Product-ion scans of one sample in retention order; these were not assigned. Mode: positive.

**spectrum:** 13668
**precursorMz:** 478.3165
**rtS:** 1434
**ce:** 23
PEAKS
391.0053;91
327.6925;90
317.3625;87
183.8669;85
168.2144;81
144.8934;95
140.9951;85
122.8708;100
86.9622;92
55.9854;96
//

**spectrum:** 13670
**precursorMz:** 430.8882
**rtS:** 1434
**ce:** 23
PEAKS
414.0763;40
387.0632;50
361.0281;100
343.0117;53
302.9574;39
135.1734;34
103.0447;44
//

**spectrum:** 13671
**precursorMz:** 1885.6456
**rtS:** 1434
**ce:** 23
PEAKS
1666.1265;100
1425.5746;93
1205.2904;97
751.7040;81
583.3514;81
461.8653;79
457.4007;91
370.6812;85
239.4883;82
220.0499;84
209.6651;80
196.0350;89
169.2884;78
//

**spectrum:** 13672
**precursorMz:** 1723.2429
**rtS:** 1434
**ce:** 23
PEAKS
1423.2451;99
1332.4005;93
1099.9192;92
921.3643;88
391.6584;83
224.7348;100
170.6087;94
//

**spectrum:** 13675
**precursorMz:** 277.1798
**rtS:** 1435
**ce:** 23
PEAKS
277.1798;100
255.0439;8
235.1708;10
151.0957;9
132.8563;9
92.0094;8
65.9120;9
//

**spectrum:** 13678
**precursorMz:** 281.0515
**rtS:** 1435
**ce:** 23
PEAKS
281.0512;100
218.8960;53
189.9830;54
121.0746;66
//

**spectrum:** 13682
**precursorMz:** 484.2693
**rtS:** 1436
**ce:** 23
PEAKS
475.7614;58
355.9980;48
202.0888;100
73.0924;44
52.9917;47
//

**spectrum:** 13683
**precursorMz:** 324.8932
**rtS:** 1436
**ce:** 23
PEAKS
256.9058;100
201.0721;63
167.8537;62
153.0109;63
127.0125;62
85.0231;64
74.9118;62
61.9151;71
//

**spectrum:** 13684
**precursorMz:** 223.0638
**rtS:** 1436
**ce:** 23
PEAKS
223.0637;100
111.0090;11
88.1246;11
72.9587;11
60.9277;11
//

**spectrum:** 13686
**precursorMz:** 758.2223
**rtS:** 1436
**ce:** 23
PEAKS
758.2217;8
563.0735;4
503.1075;59
490.4980;4
429.0888;57
415.0368;53
376.1159;3
359.0281;34
355.0705;43
341.0181;11
302.7106;4
299.0618;100
295.1031;6
281.0512;28
239.0948;19
231.0565;3
225.0433;15
221.0849;19
202.0888;7
202.0665;4
184.0737;6
167.0557;11
149.0452;11
//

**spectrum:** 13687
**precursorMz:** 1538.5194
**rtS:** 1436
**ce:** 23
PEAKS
1175.7004;100
803.9692;94
721.7014;87
380.7979;76
284.3530;80
192.7175;88
//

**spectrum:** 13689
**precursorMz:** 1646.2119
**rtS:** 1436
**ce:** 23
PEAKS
756.7500;100
661.1090;85
525.1323;86
365.0049;83
311.8417;85
276.3422;99
//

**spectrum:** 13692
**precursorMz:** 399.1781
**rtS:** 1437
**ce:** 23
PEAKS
399.1772;100
381.8297;2
154.1475;2
89.8689;3
//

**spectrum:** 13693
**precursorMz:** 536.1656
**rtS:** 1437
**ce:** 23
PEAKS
503.1072;27
415.0371;46
299.0624;100
281.0514;22
253.1171;19
193.9250;19
109.0718;17
//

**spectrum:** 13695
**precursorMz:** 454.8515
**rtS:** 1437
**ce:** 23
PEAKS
445.5233;100
160.8910;95
114.0136;99
54.0313;97
//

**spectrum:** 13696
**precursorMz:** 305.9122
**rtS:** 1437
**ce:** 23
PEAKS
300.3600;97
233.1400;99
154.1051;97
146.9463;100
//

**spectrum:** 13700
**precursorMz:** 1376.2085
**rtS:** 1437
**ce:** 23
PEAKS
1323.7301;100
344.4524;80
202.1358;87
//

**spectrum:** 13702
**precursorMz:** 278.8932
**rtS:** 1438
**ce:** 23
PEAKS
262.3130;89
241.1921;100
235.2832;95
//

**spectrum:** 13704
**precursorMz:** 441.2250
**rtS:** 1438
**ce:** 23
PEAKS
441.2246;100
418.5154;5
390.1469;4
338.4679;5
220.3154;5
122.3945;4
106.6229;5
86.7600;4
56.2663;5
//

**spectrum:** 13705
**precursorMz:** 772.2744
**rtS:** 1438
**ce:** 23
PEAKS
566.9033;88
498.9048;75
482.2625;81
295.8000;80
239.0965;100
165.8112;81
//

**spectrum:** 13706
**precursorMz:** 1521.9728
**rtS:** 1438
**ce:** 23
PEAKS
1521.9695;100
1131.7814;11
995.8940;11
752.5934;12
585.9509;11
527.1884;12
459.7896;10
409.8663;10
249.8766;10
244.2368;10
202.0655;19
//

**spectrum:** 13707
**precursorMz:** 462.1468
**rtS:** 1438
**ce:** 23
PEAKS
413.1987;84
269.1493;90
194.0184;100
111.0322;80
108.0359;93
//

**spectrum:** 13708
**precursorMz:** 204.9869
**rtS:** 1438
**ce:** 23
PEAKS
204.9869;100
187.0263;10
88.9782;18
75.0606;10
//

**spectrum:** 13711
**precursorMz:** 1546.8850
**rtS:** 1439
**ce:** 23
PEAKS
1119.5930;84
1035.6735;78
985.7631;100
628.1772;62
273.5784;73
252.6255;64
215.3563;85
214.2627;73
187.5891;66
//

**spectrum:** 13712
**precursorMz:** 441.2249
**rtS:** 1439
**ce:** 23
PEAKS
410.4836;87
355.8705;90
313.6623;95
290.2122;100
247.1239;93
184.0933;85
160.8737;82
103.8976;81
//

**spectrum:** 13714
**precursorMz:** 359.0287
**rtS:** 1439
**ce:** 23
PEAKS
289.0083;100
215.7413;88
211.3661;87
164.6275;86
155.5347;79
149.6114;86
135.1426;89
133.5519;83
112.4069;83
104.6260;78
87.0923;90
73.8154;73
67.6967;80
63.2881;79
50.3249;71
//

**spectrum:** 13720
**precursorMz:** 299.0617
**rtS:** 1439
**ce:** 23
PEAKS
299.0623;52
275.3164;24
225.1279;33
203.0850;100
176.9966;23
145.0978;24
143.0092;24
68.9787;25
//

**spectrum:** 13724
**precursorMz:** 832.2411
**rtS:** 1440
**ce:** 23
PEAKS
784.5426;8
712.9454;8
429.0896;20
415.0376;28
359.0276;12
355.0700;100
332.8770;6
331.2490;7
299.0617;36
281.1421;6
281.0502;12
246.3074;6
239.8872;6
239.0948;20
221.0849;10
206.1618;8
133.9709;9
121.9330;7
//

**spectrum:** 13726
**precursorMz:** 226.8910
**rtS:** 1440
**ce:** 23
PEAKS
226.8895;100
110.0591;74
88.9217;65
56.9969;62
//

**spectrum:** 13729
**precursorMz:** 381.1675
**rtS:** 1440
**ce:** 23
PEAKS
381.1669;100
355.9675;7
300.2907;5
196.9016;6
//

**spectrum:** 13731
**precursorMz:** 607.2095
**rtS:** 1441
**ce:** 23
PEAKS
427.9427;89
422.4582;77
331.1780;75
210.9400;79
203.8172;100
135.8313;91
//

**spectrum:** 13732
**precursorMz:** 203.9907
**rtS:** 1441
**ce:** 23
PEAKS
203.9903;100
112.1501;16
90.9363;13
//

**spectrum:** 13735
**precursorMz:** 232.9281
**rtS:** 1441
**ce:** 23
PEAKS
232.9291;57
229.2863;51
214.9185;63
202.0654;100
88.9782;80
58.9072;62
51.0626;50
//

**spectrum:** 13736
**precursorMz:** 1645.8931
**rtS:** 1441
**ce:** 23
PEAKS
1282.7675;98
957.7476;100
528.5105;98
469.1792;94
378.7751;76
354.5829;74
281.3408;83
259.2166;81
216.5502;84
188.8326;78
158.7019;78
//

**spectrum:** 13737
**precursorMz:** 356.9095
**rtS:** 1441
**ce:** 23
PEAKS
254.2879;90
180.1165;95
141.1841;90
91.0574;99
76.9798;100
76.0301;88
74.0578;88
51.9364;81
//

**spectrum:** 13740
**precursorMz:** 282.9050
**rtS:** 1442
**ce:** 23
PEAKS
277.0825;75
245.7703;77
65.0159;68
59.0619;100
50.9682;80
50.0136;72
//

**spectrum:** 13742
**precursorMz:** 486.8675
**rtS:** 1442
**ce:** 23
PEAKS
472.8804;87
398.2322;100
350.7040;85
300.0270;93
223.1048;76
162.8581;78
66.0819;73
//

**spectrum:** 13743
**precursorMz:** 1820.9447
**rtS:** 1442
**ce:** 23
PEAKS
1806.3386;94
1701.5410;100
1458.5398;84
685.5007;80
670.3790;90
508.4776;89
220.1050;89
204.8364;81
//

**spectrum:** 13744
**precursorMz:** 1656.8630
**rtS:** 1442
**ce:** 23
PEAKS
1403.1536;89
1192.9879;78
960.4313;92
788.5529;91
604.0594;100
283.7100;91
230.7899;85
225.4694;83
188.9513;73
157.7027;98
153.5941;77
//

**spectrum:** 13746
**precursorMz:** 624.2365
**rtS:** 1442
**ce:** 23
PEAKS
585.6052;83
390.9723;66
362.1667;70
351.0228;72
295.1033;93
282.7480;85
249.1600;77
246.2770;79
221.0840;94
134.0677;69
85.1155;100
//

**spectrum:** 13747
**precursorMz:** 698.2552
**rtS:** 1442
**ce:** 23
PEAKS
608.0372;44
553.7654;49
547.2406;47
501.5117;56
492.3017;46
412.2753;50
369.1227;65
300.6983;55
295.1044;100
281.0513;56
244.7377;40
239.0950;88
221.0833;52
202.0656;67
147.8436;46
83.0465;43
//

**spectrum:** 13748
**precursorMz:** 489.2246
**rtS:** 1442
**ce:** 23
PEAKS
489.2249;100
461.2847;8
238.7418;8
226.1184;8
203.0706;8
//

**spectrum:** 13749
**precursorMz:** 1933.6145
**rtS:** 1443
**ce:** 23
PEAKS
1785.9111;87
1081.7030;85
766.0875;83
734.8786;92
705.5732;85
701.8621;93
641.0634;91
599.2174;83
548.2380;100
212.8994;85
176.4422;83
151.9755;89
//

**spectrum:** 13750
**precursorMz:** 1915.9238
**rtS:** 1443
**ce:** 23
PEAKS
1342.7852;93
1086.9111;86
513.3848;88
409.8296;94
399.4107;88
286.9001;85
227.5737;77
190.6535;84
184.2013;78
184.1811;100
//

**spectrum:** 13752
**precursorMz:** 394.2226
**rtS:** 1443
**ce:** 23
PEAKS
371.9417;93
295.1229;100
261.1464;89
151.0648;88
112.9593;97
70.9792;90
//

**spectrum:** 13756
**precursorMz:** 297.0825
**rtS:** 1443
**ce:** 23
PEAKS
158.8471;91
75.8905;97
63.9368;100
//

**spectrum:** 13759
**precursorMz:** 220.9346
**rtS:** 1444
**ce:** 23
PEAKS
143.5675;14
142.5479;15
140.7975;14
126.4661;15
91.6626;13
90.9766;100
55.1814;13
53.5159;14
49.4650;14
//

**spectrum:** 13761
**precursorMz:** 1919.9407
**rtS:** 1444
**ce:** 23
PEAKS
1881.7664;100
955.9222;87
740.6510;96
430.7082;81
400.6425;88
217.6722;96
210.7080;81
189.9900;89
162.1072;78
160.5494;78
//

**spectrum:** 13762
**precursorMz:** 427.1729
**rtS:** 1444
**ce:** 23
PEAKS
427.1731;100
365.6584;16
273.9394;13
198.0279;13
130.0513;15
//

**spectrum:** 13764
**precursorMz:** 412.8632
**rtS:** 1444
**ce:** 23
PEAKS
200.8922;93
88.9780;100
52.0591;87
//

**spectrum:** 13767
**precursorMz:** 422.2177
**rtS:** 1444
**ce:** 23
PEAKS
376.3361;100
282.1558;75
258.2132;75
170.0874;75
114.8373;67
111.1039;68
109.9747;81
109.9590;70
78.0432;70
74.0249;66
67.0517;71
//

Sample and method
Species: Homo sapiens
MS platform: Thermo Orbitrap Exploris 240
This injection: time: 48 hours post infection; strain: HFF-hTERT fibroblasts; treatment: mock infection; material: cultured fibroblast cells; sample source: Primary human fibroblast cells (HFF); chromatography: Reversed phase; Phenomenex Kinetex C18 (100 x 2.1mm,2.6um)
Project: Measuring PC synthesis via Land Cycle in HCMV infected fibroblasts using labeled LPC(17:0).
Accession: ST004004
